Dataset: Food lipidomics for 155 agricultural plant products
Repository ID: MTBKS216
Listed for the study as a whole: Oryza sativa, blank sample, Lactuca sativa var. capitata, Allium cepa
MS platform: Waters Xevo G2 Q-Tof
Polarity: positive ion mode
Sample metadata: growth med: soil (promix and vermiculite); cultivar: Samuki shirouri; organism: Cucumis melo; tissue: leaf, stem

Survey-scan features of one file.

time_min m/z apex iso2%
6.85 712.490 9.2e2 -
6.85 1053.826 8.9e2 -
6.85 1438.980 7.6e2 -
6.85 1448.952 7.3e2 -
6.85 190.958 7.2e2 -
6.85 635.593 6.7e2 -
6.85 1008.816 5.4e2 -
6.85 1009.804 5.1e2 -
6.85 711.476 4.7e2 -
6.85 338.346 4.5e2 -
6.85 898.725 4.0e2 -
6.86 906.275 1.2e3 -
6.86 757.554 6.3e2 -
6.86 409.383 6.0e2 -
6.86 717.566 5.6e2 -
6.86 593.468 5.3e2 -
6.86 909.266 5.0e2 -
6.86 782.574 4.2e2 -
6.86 910.756 3.5e2 -
6.86 701.665 3.5e2 -
6.87 710.705 7.4e2 -
6.87 766.647 6.1e2 -
6.87 595.499 5.5e2 -
6.87 695.460 4.1e2 -
6.87 868.643 4.1e2 -
6.87 1447.980 4.0e2 -
6.87 580.573 3.6e2 -
6.87 123.117 3.4e2 -
6.88 553.435 1.3e3 -
6.88 846.694 4.4e2 -
6.88 693.454 4.3e2 -
6.88 531.522 4.0e2 -
6.88 1034.806 3.9e2 -
6.89 908.253 1.0e3 -
6.89 149.025 7.4e2 -
6.89 188.962 6.6e2 -
6.89 573.476 3.8e2 -
6.89 190.948 3.7e2 -
6.89 279.154 3.5e2 -
6.90 808.557 1.1e3 -
